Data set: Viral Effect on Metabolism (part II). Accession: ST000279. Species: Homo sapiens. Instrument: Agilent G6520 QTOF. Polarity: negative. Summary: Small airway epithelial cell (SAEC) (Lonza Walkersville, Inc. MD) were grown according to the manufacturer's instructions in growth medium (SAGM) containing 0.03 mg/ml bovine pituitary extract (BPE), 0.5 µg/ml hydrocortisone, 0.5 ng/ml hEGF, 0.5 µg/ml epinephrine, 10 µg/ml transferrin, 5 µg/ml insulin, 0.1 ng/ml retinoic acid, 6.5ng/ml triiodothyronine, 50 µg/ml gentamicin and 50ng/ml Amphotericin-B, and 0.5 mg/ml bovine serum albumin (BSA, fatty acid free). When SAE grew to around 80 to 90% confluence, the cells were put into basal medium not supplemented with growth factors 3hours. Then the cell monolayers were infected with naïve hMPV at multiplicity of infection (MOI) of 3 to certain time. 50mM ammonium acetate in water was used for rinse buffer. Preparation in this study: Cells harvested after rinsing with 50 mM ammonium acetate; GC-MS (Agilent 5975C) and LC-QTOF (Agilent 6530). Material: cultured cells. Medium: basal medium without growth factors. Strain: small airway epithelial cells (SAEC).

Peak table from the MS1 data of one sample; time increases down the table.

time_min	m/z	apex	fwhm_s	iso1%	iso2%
0.17	221.029	3.3e3	6	-	-
0.25	327.018	1.6e3	11	-	-
0.30	341.030	1.5e3	16	-	-
0.32	230.992	3.9e3	26	-	-
0.32	365.265	1.7e3	12	-	-
0.33	174.956	1.5e3	4	-	-
0.35	263.102	1.5e3	22	-	-
0.48	365.258	1.4e3	10	-	-
0.50	419.235	1.2e3	10	-	-
0.53	307.010	2.1e3	8	-	-
0.55	344.989	1.5e3	8	-	-
0.60	291.101	2.0e3	28	-	-
0.62	196.996	1.5e3	20	-	-
0.62	186.975	1.4e3	85	-	-
0.65	263.097	1.3e3	7	-	-
0.67	235.045	1.5e3	33	-	-
0.67	204.912	1.3e3	14	-	-
0.73	383.122	1.4e3	35	-	-
0.73	221.030	1.4e3	18	-	-
0.75	391.083	1.3e3	12	-	-
0.77	365.262	1.5e3	22	-	-
0.77	344.992	1.3e3	24	-	-
0.82	263.100	1.5e3	28	-	-
0.85	230.992	3.4e3	52	-	-
0.87	265.029	1.6e3	66	-	-
0.95	365.259	1.4e3	34	-	-
0.95	261.125	1.2e3	22	-	-
0.97	258.919	1.4e3	15	-	-
0.97	171.103	1.3e3	41	-	-
0.97	194.987	1.3e3	46	-	-
0.97	289.119	1.2e3	15	-	-
0.98	196.993	1.3e3	13	-	-
1.02	234.048	2.0e3	107	-	-
1.02	341.031	1.6e3	12	-	-
1.08	196.996	1.5e3	29	-	-
1.08	344.996	1.3e3	17	-	-
1.08	372.111	1.3e3	58	-	-
1.08	261.124	1.2e3	33	-	-
1.12	265.026	1.6e3	9	-	-
1.13	327.015	1.9e3	33	-	-
1.13	257.048	1.5e3	19	-	-
1.15	287.097	1.9e3	6	-	-
1.15	341.027	1.7e3	75	-	-
1.15	210.918	1.5e3	17	-	-
1.15	235.000	1.2e3	82	-	-
1.18	266.153	1.2e3	9	-	-
1.22	307.012	1.7e3	11	-	-
1.28	195.047	1.3e3	14	-	-
1.28	263.102	1.2e3	15	-	-
1.30	271.023	2.3e3	40	-	-
1.30	286.045	1.6e3	7	-	-
1.30	174.957	1.5e3	95	-	-
1.30	325.186	1.4e3	7	-	-
1.30	145.031	1.2e3	4	-	-
1.32	286.047	1.7e3	74	-	-
1.32	494.968	1.5e3	84	-	-
1.42	416.267	1.5e3	58	-	-
1.43	327.017	1.6e3	11	-	-
1.43	480.969	1.6e3	46	-	-
1.47	372.107	1.4e3	10	-	-
1.48	325.184	1.7e3	28	-	-
1.48	311.169	1.5e3	20	-	-
1.48	388.135	1.2e3	57	-	-
1.50	307.015	2.0e3	18	-	-
1.53	454.316	3.1e3	15	-	-
1.53	450.356	2.0e3	14	45	-
1.53	248.053	1.9e3	10	-	-
1.53	291.097	1.7e3	14	-	-
1.53	212.073	1.3e3	29	-	-
1.55	426.285	1.5e3	15	-	-
1.55	347.012	1.3e3	38	-	-
1.57	452.336	1.5e3	13	-	-
1.58	271.022	2.0e3	24	-	-
1.58	307.011	2.0e3	7	-	-
1.58	125.007	1.4e3	13	-	-
1.60	194.983	1.3e3	15	-	-
1.62	574.489	3.6e3	8	44	34
1.62	601.512	1.5e3	7	-	-
1.62	448.257	1.3e3	14	-	-
1.63	572.479	4.1e3	7	49	-
1.63	536.503	2.6e3	8	50	-
1.63	242.177	1.9e3	8	-	-
1.63	327.013	1.9e3	11	-	-
1.63	538.518	1.8e3	7	43	-
1.63	388.814	1.3e3	25	-	-
1.63	352.857	1.3e3	19	-	-
1.65	599.503	1.7e3	5	43	-
1.65	596.525	1.7e3	8	-	-
1.65	598.537	1.5e3	9	-	-
1.65	235.042	1.4e3	10	-	-
1.65	344.987	1.3e3	5	-	-
1.65	401.323	1.2e3	5	-	-
1.67	336.326	2.0e3	9	-	-
1.67	205.159	1.3e3	8	-	-
1.67	399.309	1.2e3	6	-	-
1.68	847.596	3.2e3	6	56	-
1.68	239.061	2.5e3	9	-	-
1.68	842.580	2.2e3	10	-	-
1.68	287.101	1.8e3	37	-	-
1.68	802.585	1.6e3	7	-	-
1.68	386.817	1.2e3	27	-	-
1.70	805.598	1.6e3	7	-	-
1.72	588.338	2.1e3	8	-	-
1.72	409.200	1.9e3	10	-	-
1.73	766.524	3.9e3	5	-	-
1.73	564.342	3.6e3	8	-	-
1.73	502.254	3.5e3	9	-	-
1.73	263.103	3.4e3	7	-	-
1.73	781.473	3.3e3	7	-	-
1.73	462.277	3.0e3	9	-	-
1.73	590.353	2.9e3	9	-	-
1.73	633.396	2.7e3	5	-	-
1.73	773.466	2.3e3	11	-	-
1.73	783.446	2.1e3	8	-	-
1.73	780.565	2.1e3	14	-	-
1.73	799.484	2.1e3	7	-	-
1.73	492.291	2.0e3	7	-	-
1.73	738.493	1.9e3	7	-	-
1.73	428.265	1.9e3	6	-	-
1.73	566.324	1.8e3	5	-	-
1.73	629.361	1.7e3	14	-	-
1.73	456.262	1.6e3	13	-	-
1.73	521.304	1.6e3	8	-	-
1.73	795.543	1.6e3	6	-	-
1.73	711.428	1.6e3	12	-	-
1.73	478.277	1.5e3	10	-	-
1.73	929.546	1.5e3	5	-	-
1.73	798.494	1.5e3	13	-	-
1.73	626.380	1.2e3	15	-	-
1.73	655.388	1.2e3	4	-	-
1.73	758.432	1.2e3	7	-	-
1.75	463.288	4.1e3	10	-	-
1.75	334.145	4.0e3	9	-	-
1.75	460.296	2.9e3	8	-	-
1.75	474.274	2.8e3	8	-	-
1.75	377.190	2.8e3	10	-	-
1.75	503.289	2.7e3	16	-	-
1.75	486.258	2.4e3	7	-	-
1.75	565.332	2.4e3	6	-	-
1.75	736.524	2.3e3	7	-	-
1.75	621.356	2.3e3	16	-	-
1.75	647.369	2.2e3	9	-	-
1.75	545.294	2.0e3	8	-	-
1.75	383.120	2.0e3	20	-	-
1.75	430.252	2.0e3	10	-	-
1.75	650.417	1.9e3	14	-	-
1.75	505.280	1.9e3	11	-	-
1.75	539.310	1.8e3	11	-	-
1.75	369.104	1.7e3	11	-	-
1.75	699.440	1.6e3	6	-	-
1.75	366.146	1.6e3	9	-	-
1.75	306.151	1.6e3	6	-	-
1.75	521.299	1.6e3	12	-	-
1.75	405.222	1.5e3	14	-	-
1.75	528.281	1.5e3	5	-	-
1.75	527.280	1.4e3	10	-	-
1.75	622.348	1.4e3	5	-	-
1.75	454.244	1.4e3	9	-	-
1.75	645.353	1.4e3	8	-	-
1.75	493.293	1.3e3	6	-	-
1.75	605.340	1.3e3	8	-	-
1.75	572.314	1.3e3	6	-	-
1.75	145.034	1.2e3	8	-	-
1.77	418.253	4.1e3	11	-	-
1.77	365.110	3.6e3	16	-	-
1.77	446.267	2.9e3	8	-	-
1.77	625.391	2.9e3	8	-	-
1.77	318.148	2.7e3	11	-	-
1.77	192.070	2.7e3	21	-	-
1.77	361.191	2.3e3	10	-	-
1.77	444.257	2.2e3	6	-	-
1.77	420.246	2.2e3	8	-	-
1.77	430.247	2.1e3	12	-	-
1.77	530.292	2.1e3	6	-	-
1.77	556.320	2.0e3	16	-	-
1.77	228.174	2.0e3	8	-	-
1.77	737.517	2.0e3	7	-	-
1.77	618.350	1.9e3	8	-	-
1.77	616.469	1.8e3	22	-	-
1.77	775.434	1.8e3	8	-	-
1.77	392.237	1.8e3	11	-	-
1.77	289.119	1.7e3	16	-	-
1.77	689.372	1.6e3	7	-	-
1.77	619.347	1.6e3	11	-	-
1.77	286.047	1.6e3	18	-	-
1.77	589.368	1.5e3	10	-	-
1.77	468.256	1.5e3	7	-	-
1.77	555.314	1.4e3	7	-	-
1.77	464.282	1.4e3	6	-	-
1.77	759.559	1.3e3	9	-	-
1.77	604.339	1.3e3	8	-	-
1.77	646.340	1.2e3	8	-	-
1.77	349.194	1.2e3	10	-	-
1.77	597.357	1.2e3	11	-	-
1.77	455.269	1.2e3	10	-	-
1.77	352.094	1.2e3	15	-	-
1.78	253.069	4.2e3	7	-	-
1.78	291.103	4.2e3	7	-	-
1.78	220.066	3.9e3	9	-	-
1.78	635.365	3.7e3	8	50	-
1.78	257.046	3.3e3	11	-	-
1.78	661.371	3.2e3	10	63	-
1.78	592.333	2.9e3	13	62	-
1.78	583.351	2.7e3	18	-	-
1.78	404.232	2.6e3	12	-	-
1.78	406.250	2.0e3	16	-	-
1.78	574.316	1.9e3	10	-	-
1.78	563.351	1.8e3	16	-	-
1.78	691.361	1.7e3	6	-	-
1.78	537.323	1.7e3	6	-	-
1.78	544.301	1.7e3	9	-	-
1.78	688.393	1.6e3	6	-	-
1.78	519.287	1.6e3	9	-	-
1.78	276.050	1.6e3	77	-	-
1.78	589.358	1.5e3	7	-	-
1.78	409.275	1.5e3	6	-	-
1.78	733.544	1.4e3	5	-	-
1.78	644.349	1.3e3	6	-	-
1.78	627.369	1.2e3	11	-	-
1.80	255.028	4.0e3	86	-	-
1.80	663.352	3.8e3	6	43	-
1.80	304.170	3.5e3	14	-	-
1.80	513.292	3.3e3	10	-	-
1.80	488.277	3.0e3	4	-	-
1.80	514.295	2.8e3	10	-	-
1.80	529.291	2.8e3	11	-	-
1.80	347.212	2.7e3	12	-	-
1.80	617.354	2.6e3	9	-	-
1.80	501.273	2.4e3	5	-	-
1.80	471.268	2.4e3	10	-	-
1.80	500.266	2.2e3	8	-	-
1.80	457.280	2.2e3	10	-	-
1.80	498.267	1.8e3	6	-	-
1.80	557.316	1.7e3	8	-	-
1.80	548.294	1.5e3	8	-	-
1.80	297.205	1.5e3	8	-	-
1.80	375.198	1.4e3	7	-	-
1.80	436.269	1.4e3	7	-	-
1.80	217.104	1.2e3	7	-	-
1.80	558.324	1.2e3	6	-	-
1.82	472.257	3.3e3	10	-	-
1.82	503.281	2.9e3	12	-	-
1.82	388.132	2.8e3	11	-	-
1.82	261.128	2.5e3	15	-	-
1.82	540.319	1.9e3	6	-	-
1.82	603.347	1.9e3	16	-	-
1.82	538.322	1.8e3	8	-	-
1.82	636.360	1.7e3	10	-	-
1.82	566.316	1.7e3	11	-	-
1.82	423.280	1.5e3	6	-	-
1.82	195.040	1.4e3	7	-	-
1.82	235.110	1.3e3	14	-	-
1.82	327.019	1.3e3	7	-	-
1.82	373.227	1.2e3	10	-	-
1.83	515.292	4.0e3	12	-	-
1.83	517.290	3.4e3	12	44	-
1.83	138.942	3.3e3	11	-	-
1.83	494.295	2.6e3	11	-	-
1.83	497.279	2.4e3	9	-	-
1.83	180.995	2.4e3	14	-	-
1.83	237.094	1.8e3	11	-	-
1.83	584.344	1.5e3	10	-	-
1.83	485.277	1.4e3	11	-	-
1.85	188.940	4.0e3	11	-	-
1.85	599.377	3.5e3	18	49	-
1.85	204.914	2.7e3	11	-	-
1.85	365.227	2.6e3	9	-	-
1.85	546.460	2.4e3	7	-	-
1.85	318.097	2.2e3	13	-	-
1.85	684.596	2.2e3	32	-	-
1.85	230.987	2.2e3	6	-	-
1.85	450.313	2.0e3	8	-	-
1.85	318.261	1.5e3	10	-	-
1.85	359.199	1.3e3	8	-	-
1.87	734.530	4.2e3	8	71	107
1.87	806.588	3.9e3	16	50	-
1.87	766.534	3.5e3	16	52	-
1.87	682.588	2.0e3	21	-	-
1.87	752.537	1.6e3	12	-	-
1.87	409.268	1.3e3	12	-	-
1.88	698.553	4.1e3	17	-	-
1.88	476.334	3.4e3	9	-	-
1.88	391.252	2.4e3	6	-	-
1.88	699.530	2.3e3	4	-	-
1.88	321.205	1.5e3	8	-	-
1.88	544.446	1.5e3	7	-	-
1.90	435.285	4.1e3	14	-	-
1.90	463.302	3.6e3	9	-	-
1.90	700.563	3.3e3	15	42	-
1.90	511.321	2.8e3	8	-	-
1.90	171.007	2.5e3	13	-	-
1.90	537.338	2.1e3	10	-	-
1.90	364.237	1.7e3	13	-	-
1.90	738.513	1.6e3	14	-	-
1.90	701.551	1.2e3	14	-	-
1.90	464.300	1.2e3	7	-	-
1.92	779.565	2.3e3	8	-	-
1.92	624.409	1.6e3	10	-	-
1.92	407.052	1.4e3	14	-	-
1.92	538.332	1.4e3	8	-	-
1.92	392.246	1.2e3	10	-	-
1.93	285.230	2.9e3	9	-	-
1.93	445.290	2.8e3	14	-	-
1.93	316.117	2.8e3	18	-	-
1.93	439.080	1.8e3	13	-	-
1.93	750.544	1.5e3	13	56	-
1.95	644.595	2.3e3	17	-	-
1.95	535.491	2.0e3	16	-	-
1.95	431.304	1.8e3	6	-	-
1.95	415.301	1.7e3	13	-	-
1.95	235.180	1.6e3	12	-	-
1.95	733.543	1.4e3	7	-	-
1.95	153.091	1.2e3	13	-	-
1.97	508.473	3.4e3	18	43	-
1.97	149.010	2.9e3	4	-	-
1.97	842.588	2.7e3	15	49	-
1.97	802.584	2.6e3	15	50	-
1.97	91.023	2.0e3	8	-	-
1.97	832.592	1.9e3	17	-	-
1.97	305.251	1.9e3	7	-	-
1.97	749.170	1.8e3	20	-	-
1.97	242.079	1.7e3	22	-	-
1.97	697.485	1.5e3	11	-	-
1.98	389.324	3.6e3	12	-	-
1.98	242.180	3.2e3	17	-	-
1.98	651.519	2.8e3	16	46	-
1.98	240.061	2.6e3	9	-	-
1.98	297.047	2.5e3	8	-	-
1.98	814.556	2.0e3	26	66	-
1.98	309.258	2.0e3	5	-	-
1.98	671.463	1.9e3	17	-	-
1.98	759.566	1.7e3	13	-	-
1.98	241.062	1.7e3	9	-	-
1.98	269.245	1.6e3	11	-	-
1.98	765.189	1.6e3	9	-	-
1.98	834.592	1.5e3	13	-	-
1.98	287.234	1.4e3	8	-	-
1.98	318.094	1.3e3	8	-	-
1.98	618.480	1.2e3	17	-	-
1.98	183.023	1.2e3	12	-	-
2.00	534.487	3.8e3	16	-	-
2.00	620.595	2.6e3	18	47	-
2.00	679.552	2.2e3	18	-	-
2.00	171.102	2.1e3	21	-	-
2.00	625.503	2.1e3	15	51	-
2.00	381.068	1.8e3	9	-	-
2.00	618.579	1.7e3	17	-	-
2.00	375.307	1.5e3	14	-	-
2.00	307.263	1.3e3	14	-	-
2.00	387.303	1.2e3	8	-	-
2.02	343.320	4.2e3	14	-	-
2.02	265.253	3.4e3	17	26	-
2.02	209.072	2.5e3	5	-	-
2.02	267.264	2.0e3	6	-	-
2.02	570.505	1.8e3	13	-	-
2.02	417.322	1.4e3	14	-	-
2.02	594.514	1.3e3	14	-	-
2.03	845.278	3.4e3	14	45	-
2.03	373.294	3.1e3	18	-	-
2.03	123.012	3.0e3	26	-	-
2.03	279.233	2.6e3	19	-	-
2.03	649.631	2.5e3	19	44	-
2.03	1047.324	2.1e3	14	50	-
2.03	867.257	1.9e3	11	-	-
2.03	674.644	1.7e3	17	-	-
2.03	1027.597	1.4e3	14	-	-
2.03	115.040	1.3e3	36	-	-
2.05	647.615	3.3e3	18	-	-
2.05	706.631	2.5e3	19	-	-
2.05	653.532	2.2e3	15	55	-
2.05	645.599	1.4e3	18	-	-
2.05	131.034	1.4e3	12	-	-
2.07	282.252	3.4e3	17	-	-
2.07	399.312	2.2e3	19	39	-
2.07	708.645	2.2e3	19	53	-
2.07	431.312	1.8e3	14	-	-
2.07	305.247	1.8e3	11	-	-
2.07	344.323	1.2e3	8	-	-
2.08	381.074	2.1e3	8	-	-
2.08	299.116	1.9e3	19	-	-
2.08	684.463	1.7e3	14	-	-
2.10	1063.298	2.6e3	15	38	23
2.10	209.075	2.6e3	5	-	-
2.10	133.065	2.0e3	15	-	-
2.10	279.126	1.6e3	12	-	-
2.12	722.182	3.5e3	18	59	-
2.12	1085.279	2.9e3	16	49	-
2.12	223.071	1.9e3	7	-	-
2.12	329.157	1.8e3	6	-	-
2.12	233.188	1.5e3	17	-	-
2.12	439.082	1.5e3	10	-	-
2.12	1091.290	1.4e3	15	-	-
2.12	148.041	1.3e3	14	-	-
2.13	337.234	2.5e3	54	-	-
2.13	253.076	2.4e3	20	-	-
2.13	212.077	1.7e3	13	-	-
2.13	267.094	1.5e3	17	-	-
2.13	528.161	1.3e3	22	-	-
2.13	759.149	1.2e3	17	-	-
2.15	165.038	2.4e3	5	-	-
